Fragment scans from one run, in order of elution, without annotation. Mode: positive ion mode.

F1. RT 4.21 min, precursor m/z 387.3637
big peaks [over 30%]: 387.3618 | mid-size peaks [5 to 30%]: 327.0807 338.3104 346.3106 369.2933 369.3647 370.3474 | small peaks [up to 5%]: 59.0627 85.0646 119.0844 121.1003 173.1266 219.1855 233.1854 233.2227 275.2706 287.2725 301.1348 327.0681 328.1861 369.3470 370.3265

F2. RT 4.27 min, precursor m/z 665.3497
big peaks [over 30%]: 665.3524 | mid-size peaks [5 to 30%]: 119.0855 133.0643 235.1484 237.1646 279.1230 411.1856 | small peaks [up to 5%]: 184.0755 259.0982 307.1141 387.2920 395.1870 413.1900 429.1879 429.2049 441.1884 531.2802 545.2551 603.4315 605.3790 605.4238 623.4611

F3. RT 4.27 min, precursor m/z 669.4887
big peaks [over 30%]: 669.4937 | mid-size peaks [5 to 30%]: 486.4290 610.4213

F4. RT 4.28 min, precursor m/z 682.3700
big peaks [over 30%]: 641.2817 665.3495 | mid-size peaks [5 to 30%]: 88.1116 119.0836 133.0635 237.1626 307.1225 411.1880 413.1927 429.2027 441.1888 531.2726 622.4318 | small peaks [up to 5%]: 235.1484 279.1251 545.2776 665.4418

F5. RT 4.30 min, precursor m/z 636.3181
big peaks [over 30%]: 619.2964 | mid-size peaks [5 to 30%]: 589.2869 636.3265

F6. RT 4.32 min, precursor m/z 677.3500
big peaks [over 30%]: 617.1823 677.3541 | mid-size peaks [5 to 30%]: 616.1938 617.3980 617.4405 | small peaks [up to 5%]: 619.3853

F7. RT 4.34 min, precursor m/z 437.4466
big peaks [over 30%]: 88.1143 261.0437 377.1327 | mid-size peaks [5 to 30%]: 71.0905 149.0218 150.0262 217.0511 235.0576 350.3362 377.2710 392.2961 395.1222 419.3725 419.3910 420.3235 437.4528 | small peaks [up to 5%]: 225.1467 279.0622 420.3430

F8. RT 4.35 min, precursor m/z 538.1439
big peaks [over 30%]: 207.0315 223.0641 281.0510 521.1187 538.1457 | mid-size peaks [5 to 30%]: 225.0420 297.0815 299.0589 397.3647 503.1089 | small peaks [up to 5%]: 503.4545

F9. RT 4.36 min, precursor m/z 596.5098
big peaks [over 30%]: 579.4903 596.5099 | mid-size peaks [5 to 30%]: 543.4722 561.4888 | small peaks [up to 5%]: 89.0601 133.0856 515.4773 525.4702

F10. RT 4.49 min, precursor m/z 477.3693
big peaks [over 30%]: 335.1776 417.1600 477.3693 | mid-size peaks [5 to 30%]: 59.0625 215.1407 223.0509 271.2032 279.1139 305.0391 361.0978 436.3123

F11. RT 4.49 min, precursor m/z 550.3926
big peaks [over 30%]: 165.0901 | mid-size peaks [5 to 30%]: 317.0994 318.1056 429.3696 429.3863 490.2519 490.2777 497.4143 497.4406 515.4517 533.3724 533.4666 | small peaks [up to 5%]: 88.1159 205.1253 404.2951

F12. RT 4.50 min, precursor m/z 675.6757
big peaks [over 30%]: 184.0728 338.3423 675.6775 | mid-size peaks [5 to 30%]: 185.0767 321.3145 | small peaks [up to 5%]: 186.0773 303.3047

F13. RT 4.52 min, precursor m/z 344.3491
big peaks [over 30%]: 327.0800 344.3519 | mid-size peaks [5 to 30%]: 174.9931 215.0320 233.0392 251.0009 303.1425 303.1550 327.0060 327.1962 | small peaks [up to 5%]: 88.1136 98.9852 153.0726

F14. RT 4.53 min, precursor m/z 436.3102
big peaks [over 30%]: 419.1674 | mid-size peaks [5 to 30%]: 149.0253 376.2932 391.2883 418.3371 419.3141

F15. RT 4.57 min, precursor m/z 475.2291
big peaks [over 30%]: 418.1622 419.1652 475.2285 | mid-size peaks [5 to 30%]: 147.0200 363.1039 417.1594

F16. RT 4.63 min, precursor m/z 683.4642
big peaks [over 30%]: 623.3193 | mid-size peaks [5 to 30%]: 510.1886 511.1946 566.2563 567.2553 622.3143 683.4669

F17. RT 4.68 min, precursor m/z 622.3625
big peaks [over 30%]: 454.1286 509.1869 510.1900 566.2529 | mid-size peaks [5 to 30%]: 215.1426 216.1458 223.0514 224.0545 271.2059 272.2096 279.1147 280.1185 335.1785 336.1814 398.0656 433.1539 434.1588 453.1249 565.2493 | small peaks [up to 5%]: 397.0607 620.3347

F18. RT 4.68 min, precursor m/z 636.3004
big peaks [over 30%]: 619.2703 621.3118 622.3234 | mid-size peaks [5 to 30%]: 619.3090 | small peaks [up to 5%]: 184.0767

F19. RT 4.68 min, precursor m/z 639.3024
big peaks [over 30%]: 566.2515 622.3148 | mid-size peaks [5 to 30%]: 223.0514 271.2058 272.2091 279.1147 280.1177 335.1776 336.1809 453.1232 454.1277 509.1855 510.1892 565.2491 621.3124 623.9518

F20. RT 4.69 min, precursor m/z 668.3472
big peaks [over 30%]: 627.3177 | mid-size peaks [5 to 30%]: 623.3146 623.3441 645.3296

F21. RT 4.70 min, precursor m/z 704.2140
big peaks [over 30%]: 704.2168 | mid-size peaks [5 to 30%]: 223.0627 281.0526 283.0487 341.0178 342.0182 343.0172 355.0710 356.0703 357.0681 371.1022 372.1067 373.0997 429.0936 430.0883 431.0894 445.1179 446.1225 447.1175 644.2980 669.1778 | small peaks [up to 5%]: 266.9993

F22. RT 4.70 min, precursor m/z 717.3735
big peaks [over 30%]: 97.0765 184.0736 717.3782 | small peaks [up to 5%]: 621.2943 622.3263 657.4551 659.2648

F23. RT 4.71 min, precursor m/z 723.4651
big peaks [over 30%]: 102.1286 622.3175 | mid-size peaks [5 to 30%]: 103.1318 510.1905 621.3115 | small peaks [up to 5%]: 566.2525

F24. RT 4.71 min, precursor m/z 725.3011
big peaks [over 30%]: 643.2914 725.2941 | mid-size peaks [5 to 30%]: 624.3132 684.2343

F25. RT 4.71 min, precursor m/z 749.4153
big peaks [over 30%]: 129.1022 749.4045 | mid-size peaks [5 to 30%]: 87.0552 184.0742 643.2945 | small peaks [up to 5%]: 621.3051 622.3173 622.3474 708.2557

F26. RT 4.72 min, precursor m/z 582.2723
big peaks [over 30%]: 565.2462 | mid-size peaks [5 to 30%]: 413.3295 431.3394 509.1845 565.4072 582.2805 | small peaks [up to 5%]: 223.0563 279.1156

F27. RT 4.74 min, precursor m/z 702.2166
big peaks [over 30%]: 355.0715 371.1024 429.0890 445.1219 702.2166 | mid-size peaks [5 to 30%]: 223.0636 266.9989 281.0512 297.0811 341.0191 643.2949 644.2994 667.1762 | small peaks [up to 5%]: 207.0323 315.0929 463.1331 519.1432 685.1903

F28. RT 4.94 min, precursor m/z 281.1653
big peaks [over 30%]: 149.0230 150.0267 151.0277 | mid-size peaks [5 to 30%]: 206.0875 207.0893 281.1677 | small peaks [up to 5%]: 121.0291 122.0335 123.0344 205.0898

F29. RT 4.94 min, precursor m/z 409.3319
big peaks [over 30%]: 149.0226 150.0256 392.2888 | mid-size peaks [5 to 30%]: 167.0321 168.0349 179.0975 279.1610 279.1935 280.1555 391.2991 409.3299 | small peaks [up to 5%]: 57.0702 114.1357 165.0862 215.1531 373.3036

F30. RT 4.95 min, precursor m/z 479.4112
big peaks [over 30%]: 88.1126 | mid-size peaks [5 to 30%]: 89.1157

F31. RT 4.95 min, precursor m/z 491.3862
big peaks [over 30%]: 59.0639 101.1065 | mid-size peaks [5 to 30%]: 84.0885 100.1143 101.0691 101.1173 474.3178

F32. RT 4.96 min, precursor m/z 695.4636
big peaks [over 30%]: 580.5430 695.4695 | mid-size peaks [5 to 30%]: 71.0630

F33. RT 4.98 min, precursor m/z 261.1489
big peaks [over 30%]: 98.9739 139.9987 160.0360 261.1490 | mid-size peaks [5 to 30%]: 99.9755 141.0005 159.0275 159.0382 201.0299 201.0715

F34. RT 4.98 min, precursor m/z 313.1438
big peaks [over 30%]: 91.0555 149.0230 205.0870 313.1476 | mid-size peaks [5 to 30%]: 59.0626 | small peaks [up to 5%]: 121.0289

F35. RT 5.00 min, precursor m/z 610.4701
big peaks [over 30%]: 431.3896 610.4739 | mid-size peaks [5 to 30%]: 165.0874 165.0937 550.3166 575.4988 593.4174 593.4410 593.4788 | small peaks [up to 5%]: 575.5242

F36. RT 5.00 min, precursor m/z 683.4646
big peaks [over 30%]: 683.4689 | small peaks [up to 5%]: 59.0623 264.2642 265.2701 293.2344 301.1396 383.2461 384.2603 413.2631 493.3964 494.3856 494.4086 623.3079 623.3260 623.3429 623.4365 623.4667 624.4617 642.2714 666.4625 666.4880

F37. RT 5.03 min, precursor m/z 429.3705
big peaks [over 30%]: 165.0897 429.3760 | mid-size peaks [5 to 30%]: 59.0621 137.0952 205.1283 412.3994 | small peaks [up to 5%]: 179.1007

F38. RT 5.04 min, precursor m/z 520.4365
big peaks [over 30%]: 88.1129 520.4391 | mid-size peaks [5 to 30%]: 102.1291 129.0525 135.0800 184.0770 386.3071 502.3766 503.3249 | small peaks [up to 5%]: 130.1636 503.2272

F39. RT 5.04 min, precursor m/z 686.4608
big peaks [over 30%]: 279.1608 391.2844 | mid-size peaks [5 to 30%]: 149.0216 184.0728 205.0860 408.3167 638.4688 675.5259 675.5518 686.4539 | small peaks [up to 5%]: 167.0345 645.3061

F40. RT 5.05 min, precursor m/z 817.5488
big peaks [over 30%]: 688.3922 817.5491 | mid-size peaks [5 to 30%]: 219.1744 576.2715 632.3364 697.5238 744.4658 | small peaks [up to 5%]: 163.1121 470.2341 526.3049 757.5274 800.5265

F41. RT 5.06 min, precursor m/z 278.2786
big peaks [over 30%]: 149.0226 158.0120 | mid-size peaks [5 to 30%]: 98.9741 205.0873 243.1233 261.1350 | small peaks [up to 5%]: 218.0655 261.2474

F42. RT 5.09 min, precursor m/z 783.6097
big peaks [over 30%]: 308.2947 698.5306 725.5645 766.5474 | mid-size peaks [5 to 30%]: 59.0636 184.0695 413.2671 545.3361 600.4750 618.4214 639.4576 697.5143 697.5369 724.4677 748.5385 765.5735 | small peaks [up to 5%]: 282.2879 393.3073 515.4429

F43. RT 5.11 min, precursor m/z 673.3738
big peaks [over 30%]: 184.0726 673.3661 | mid-size peaks [5 to 30%]: 59.0640 496.3224 638.4667 656.4484

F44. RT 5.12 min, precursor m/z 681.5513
big peaks [over 30%]: 681.5557 | mid-size peaks [5 to 30%]: 498.4889 621.3122 622.4811 | small peaks [up to 5%]: 468.4773 474.4736 492.4774 509.1691 509.1909 565.2518 622.3094 664.4525

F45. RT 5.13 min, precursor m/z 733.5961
big peaks [over 30%]: 675.5458 | mid-size peaks [5 to 30%]: 184.0728 733.5984

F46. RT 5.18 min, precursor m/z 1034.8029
big peaks [over 30%]: 697.5281 1034.8005 | mid-size peaks [5 to 30%]: 413.2706 414.2702 514.4609 638.4508 643.2947 644.3033 698.5359

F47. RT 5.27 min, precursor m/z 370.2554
big peaks [over 30%]: 370.2558 | mid-size peaks [5 to 30%]: 162.9470 222.0263 262.2513 353.3386 361.2538 | small peaks [up to 5%]: 86.1008 104.1091 118.9221 136.9282 149.1382 184.0678 205.1037 205.1926 240.0266 264.2761 294.2109 353.3162

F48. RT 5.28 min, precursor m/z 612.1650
big peaks [over 30%]: 281.0520 297.0837 355.0708 612.1667 | mid-size peaks [5 to 30%]: 207.0331 223.0664 266.9994 299.0600 371.1004 373.0817 595.1302 595.1577

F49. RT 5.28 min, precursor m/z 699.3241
big peaks [over 30%]: 184.0725 640.4529 | mid-size peaks [5 to 30%]: 516.4630 579.5233 638.4308 639.4745 640.4957 697.5487

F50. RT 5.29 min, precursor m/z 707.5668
big peaks [over 30%]: 707.5707 | mid-size peaks [5 to 30%]: 524.5040 648.4919 | small peaks [up to 5%]: 494.4881

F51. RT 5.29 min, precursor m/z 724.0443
big peaks [over 30%]: 540.4765 664.4703 665.4716 | mid-size peaks [5 to 30%]: 541.4792 724.0445

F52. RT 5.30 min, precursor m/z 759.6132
big peaks [over 30%]: 701.5618 | mid-size peaks [5 to 30%]: 184.0734 759.6152

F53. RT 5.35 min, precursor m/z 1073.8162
big peaks [over 30%]: 723.5443 1073.8191 | mid-size peaks [5 to 30%]: 664.4662 724.5477

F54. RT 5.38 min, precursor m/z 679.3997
big peaks [over 30%]: 59.0628 184.0731 185.0772 | mid-size peaks [5 to 30%]: 186.0779 621.3500

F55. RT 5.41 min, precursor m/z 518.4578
big peaks [over 30%]: 518.4601 | mid-size peaks [5 to 30%]: 88.1122 262.2623 431.3782 500.4936 | small peaks [up to 5%]: 159.0639 227.1296 264.2599 264.2704 280.2762 431.3416 431.3592 483.3800

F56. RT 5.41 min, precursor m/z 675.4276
big peaks [over 30%]: 184.0731 675.4225

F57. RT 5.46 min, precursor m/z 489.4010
big peaks [over 30%]: 489.4035 | mid-size peaks [5 to 30%]: 59.0626 317.1053 364.3544 | small peaks [up to 5%]: 59.0720 429.3686

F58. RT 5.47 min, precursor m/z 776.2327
big peaks [over 30%]: 355.0715 371.1030 776.2363 | mid-size peaks [5 to 30%]: 223.0634 266.9997 281.0518 297.0815 341.0191 429.0903 445.1216 503.1103 519.1394 741.1990 | small peaks [up to 5%]: 184.0742 389.1143 415.0361

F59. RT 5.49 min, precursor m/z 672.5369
big peaks [over 30%]: 236.2357 492.4800 654.5312 | mid-size peaks [5 to 30%]: 184.0673 264.2704 476.4781 510.4933 654.5892 655.4566 655.4958 | small peaks [up to 5%]: 474.4614

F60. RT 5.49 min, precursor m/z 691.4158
big peaks [over 30%]: 184.0733 185.0762 | mid-size peaks [5 to 30%]: 186.0772 301.1415 413.2662 691.4202

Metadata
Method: reversed-phase LC-MS positive mode QTOF
Run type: pooled QC
Study: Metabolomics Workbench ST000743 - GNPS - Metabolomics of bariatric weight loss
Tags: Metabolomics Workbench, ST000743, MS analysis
